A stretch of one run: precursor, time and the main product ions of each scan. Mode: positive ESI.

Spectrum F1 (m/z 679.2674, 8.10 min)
mz_values <- c(677.4971, 367.1517, 366.1464, 365.1455, 338.1168, 337.1133)
intensity_values <- c(47, 30, 214, 999, 79, 464)

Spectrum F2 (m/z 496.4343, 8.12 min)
mz_values <- c(494.5810, 494.3483, 442.2216, 441.2205, 441.1552, 394.1977, 393.1970, 385.1558, 366.2136, 365.2037, 337.1115, 329.0935, 283.1886, 269.1505, 261.1199, 207.0513, 177.1153, 133.0904, 119.0873, 89.0629, 85.1038, 71.0885)
intensity_values <- c(650, 74, 237, 999, 47, 48, 80, 394, 82, 410, 49, 150, 105, 65, 76, 57, 80, 217, 54, 152, 88, 65)

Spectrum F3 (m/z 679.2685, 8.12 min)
mz_values <- c(677.4934, 514.4208, 367.1492, 366.1481, 365.1451, 338.1169, 337.1134, 184.0792)
intensity_values <- c(27, 30, 26, 253, 999, 94, 473, 32)

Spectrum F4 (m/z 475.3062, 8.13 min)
mz_values <- c(473.3513, 472.3503, 420.2491, 419.2369, 364.1855, 363.1819, 325.1244, 309.1187, 308.1204, 307.1169, 307.0807, 252.0540, 251.0524, 213.0055, 185.0139, 159.1203, 157.0163, 147.1197, 139.0069, 121.1043, 109.1046, 89.0231)
intensity_values <- c(75, 95, 45, 78, 173, 958, 50, 38, 246, 999, 58, 116, 810, 39, 87, 35, 45, 65, 230, 38, 34, 35)

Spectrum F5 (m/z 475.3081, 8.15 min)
mz_values <- c(473.3766, 472.3758, 472.3499, 443.3634, 420.2516, 419.2455, 381.1949, 364.1819, 363.1800, 308.1200, 307.1171, 269.0626, 253.0630, 252.0542, 251.0530, 175.0226, 157.0185, 147.1214, 139.0069, 135.1193, 133.1060, 109.1054)
intensity_values <- c(31, 58, 36, 62, 31, 98, 24, 206, 844, 168, 999, 25, 22, 75, 904, 42, 22, 44, 55, 33, 29, 28)

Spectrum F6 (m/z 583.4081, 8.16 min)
mz_values <- c(583.4078, 581.3981, 581.3485, 580.8968, 580.3965, 563.3911, 505.3412, 447.3032, 432.2796, 389.2599, 371.2539, 365.1491, 337.1129, 267.1647, 255.1667, 233.1814, 186.1288, 177.1198, 175.1416, 133.0894, 117.0942)
intensity_values <- c(999, 20, 16, 28, 31, 12, 10, 16, 10, 15, 15, 12, 13, 11, 13, 16, 11, 12, 24, 12, 15)

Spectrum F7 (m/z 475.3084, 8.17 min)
mz_values <- c(472.3477, 443.3583, 420.2480, 419.2446, 381.1919, 365.1864, 364.1863, 363.1808, 308.1202, 307.1171, 269.0619, 252.0562, 251.0529, 155.1110, 149.1347, 147.1213, 145.0869, 135.1204, 89.0255)
intensity_values <- c(47, 31, 25, 93, 27, 24, 208, 816, 190, 902, 25, 115, 999, 24, 21, 28, 21, 36, 24)

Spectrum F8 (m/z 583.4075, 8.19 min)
mz_values <- c(583.4072, 581.4001, 580.9001, 580.3809, 563.3896, 505.3513, 483.3866, 447.3068, 337.1192, 267.1616, 149.0654, 117.0938)
intensity_values <- c(999, 21, 18, 12, 12, 18, 11, 19, 18, 34, 16, 52)

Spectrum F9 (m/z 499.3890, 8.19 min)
mz_values <- c(499.3873, 497.3701, 497.2870, 443.2203, 442.2255, 441.2188, 385.1574, 329.0913, 269.1413, 261.1118)
intensity_values <- c(831, 292, 999, 32, 113, 514, 188, 28, 47, 28)

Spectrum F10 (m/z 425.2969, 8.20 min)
mz_values <- c(425.2982, 265.2626, 185.1355, 180.9951, 162.9854, 153.0017, 123.1181, 121.1041)
intensity_values <- c(999, 20, 13, 76, 38, 26, 14, 15)

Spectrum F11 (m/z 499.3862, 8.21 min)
mz_values <- c(499.3901, 497.8367, 497.3727, 497.2855, 496.5870, 467.3600, 442.2226, 441.2243, 385.1553, 381.2872, 269.1454, 194.1314)
intensity_values <- c(999, 39, 612, 798, 61, 62, 107, 290, 63, 47, 33, 41)

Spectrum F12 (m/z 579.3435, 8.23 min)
mz_values <- c(449.2041, 393.1396, 375.1292, 337.0757, 319.0656, 293.1218, 291.0694, 281.0119, 275.0748, 264.0048, 263.0013, 244.9905, 237.0580, 236.0084, 235.0058, 219.0105, 216.9944, 199.0050, 191.0150, 180.9942, 162.9831, 152.9985)
intensity_values <- c(71, 60, 54, 35, 150, 38, 39, 44, 27, 97, 999, 209, 88, 26, 331, 77, 74, 97, 32, 466, 78, 67)

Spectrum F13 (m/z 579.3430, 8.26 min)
mz_values <- c(449.2038, 393.1414, 375.1289, 337.0750, 319.0656, 293.1227, 291.0702, 281.0122, 275.0731, 264.0048, 263.0015, 244.9905, 237.0585, 236.0087, 235.0061, 219.0099, 216.9948, 199.0053, 191.0150, 180.9941, 162.9833, 152.9987)
intensity_values <- c(63, 51, 50, 31, 145, 34, 30, 39, 26, 93, 999, 191, 90, 29, 315, 86, 76, 88, 27, 474, 78, 66)

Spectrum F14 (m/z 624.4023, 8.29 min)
mz_values <- c(622.0427, 558.0275, 540.0178, 478.0000, 476.0054)
intensity_values <- c(999, 43, 110, 47, 22)

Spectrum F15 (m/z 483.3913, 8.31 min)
mz_values <- c(483.3904, 481.3717, 481.2924, 480.2830, 163.0789)
intensity_values <- c(999, 215, 114, 89, 48)

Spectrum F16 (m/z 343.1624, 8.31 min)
mz_values <- c(341.2710, 164.0829, 163.0797, 106.0399, 105.0361, 95.0524)
intensity_values <- c(41, 103, 999, 45, 868, 41)

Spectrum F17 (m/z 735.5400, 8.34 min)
mz_values <- c(735.5400, 733.4985, 733.4702, 732.4633, 717.5012, 437.2296, 365.1435, 337.1188, 184.0807, 177.1160, 133.0911, 89.0623)
intensity_values <- c(999, 24, 22, 43, 9, 10, 25, 16, 24, 16, 14, 16)

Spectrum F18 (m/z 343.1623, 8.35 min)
mz_values <- c(164.0835, 163.0795, 106.0402, 105.0363, 105.0120)
intensity_values <- c(167, 795, 43, 999, 44)

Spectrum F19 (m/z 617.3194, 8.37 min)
mz_values <- c(617.3209, 615.4565, 561.2547, 558.0275, 543.2400, 540.0184, 481.2704, 477.9989, 476.0024, 455.9956, 415.9811, 413.9876, 401.3013, 393.9798, 389.1773, 351.1512, 331.0991, 315.1039, 275.0374, 269.1429, 259.0394, 179.0739)
intensity_values <- c(999, 83, 99, 227, 59, 517, 78, 206, 136, 104, 78, 86, 85, 99, 170, 58, 85, 243, 79, 263, 129, 93)

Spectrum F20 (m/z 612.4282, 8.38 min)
mz_values <- c(612.4288, 610.4158, 610.3502, 609.9145, 609.3445, 608.8885, 563.3870, 561.2537, 417.2431, 389.2601, 317.1784, 315.1060, 283.2699, 269.1397, 265.1225, 209.0587, 180.9934, 179.0720, 175.1359, 133.0906, 117.0933, 89.0631)
intensity_values <- c(999, 20, 45, 24, 76, 56, 20, 18, 39, 16, 15, 12, 64, 26, 37, 19, 48, 14, 15, 12, 40, 12)

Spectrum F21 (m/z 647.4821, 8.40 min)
mz_values <- c(647.4839, 645.4150, 644.4097, 338.1170, 337.1120)
intensity_values <- c(999, 14, 42, 58, 566)

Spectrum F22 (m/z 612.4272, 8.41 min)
mz_values <- c(612.4280, 610.4306, 610.3467, 609.9196, 609.8756, 609.3906, 609.3412, 608.8872, 447.3090, 389.2609, 331.2185, 317.1757, 315.1066, 269.1435, 233.1775, 209.0601, 180.9930, 175.1386, 133.0870, 125.0036, 117.0947, 89.0628)
intensity_values <- c(999, 10, 13, 31, 11, 71, 33, 48, 17, 23, 14, 12, 21, 13, 11, 10, 21, 18, 12, 12, 25, 12)

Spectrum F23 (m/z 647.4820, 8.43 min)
mz_values <- c(647.4847, 645.4594, 645.4156, 644.4096, 338.1156, 337.1113, 125.0037, 89.0629)
intensity_values <- c(314, 26, 30, 62, 89, 999, 20, 27)

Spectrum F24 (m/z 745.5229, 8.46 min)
mz_values <- c(745.5231, 743.5034, 743.4199, 742.5595, 742.4808, 741.9875, 731.5208, 311.2929, 310.2908, 309.2867, 184.0774, 133.0885, 89.0627)
intensity_values <- c(999, 11, 6, 6, 5, 5, 11, 9, 33, 31, 6, 8, 7)

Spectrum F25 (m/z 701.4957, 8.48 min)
mz_values <- c(701.4947, 699.5060, 699.4518, 337.1154, 311.2911, 310.2876, 309.2873)
intensity_values <- c(999, 6, 6, 5, 9, 19, 16)

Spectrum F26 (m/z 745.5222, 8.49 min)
mz_values <- c(745.5220, 743.5391, 743.4787, 743.3890, 742.4940, 741.9798, 732.5195, 731.5240, 591.3672, 310.2881, 185.1932, 184.0802, 169.0279, 133.0915, 85.1063)
intensity_values <- c(999, 36, 70, 42, 45, 33, 43, 53, 28, 39, 29, 50, 31, 46, 27)

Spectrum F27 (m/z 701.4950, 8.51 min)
mz_values <- c(701.4961, 699.5304, 699.4454, 698.4987, 697.9425, 688.5087, 365.1448, 337.1060, 310.2871, 229.2199, 169.0318, 163.0743, 133.0899, 125.0031, 99.0854)
intensity_values <- c(999, 30, 19, 18, 18, 22, 43, 20, 27, 20, 34, 22, 27, 30, 21)

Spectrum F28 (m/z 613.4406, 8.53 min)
mz_values <- c(613.4418, 611.9190, 611.4185, 331.1799, 311.2885, 310.2892, 309.2865)
intensity_values <- c(999, 61, 105, 6, 7, 6, 9)

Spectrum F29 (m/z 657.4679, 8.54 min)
mz_values <- c(657.4687, 655.4535, 654.4453, 653.9154, 643.4811, 338.1155, 311.2865, 310.2901, 227.1327, 177.1140, 125.0038, 89.0621)
intensity_values <- c(999, 78, 28, 56, 32, 47, 28, 28, 28, 35, 35, 46)

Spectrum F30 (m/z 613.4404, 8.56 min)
mz_values <- c(613.4391, 611.9227, 611.4196, 611.3320, 610.4288, 610.3566, 459.2852, 337.1086, 317.1782, 169.0265, 133.0906, 125.0031)
intensity_values <- c(999, 247, 422, 52, 29, 58, 25, 30, 51, 32, 41, 34)

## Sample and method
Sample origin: Homo sapiens
Mass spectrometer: maXis
Preparation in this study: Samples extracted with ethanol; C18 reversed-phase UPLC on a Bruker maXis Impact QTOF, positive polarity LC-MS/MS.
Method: C18 RP-UPLC maXis Impact positive mode
Material: oral cavity swab
Clinical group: healthy late preterm infant
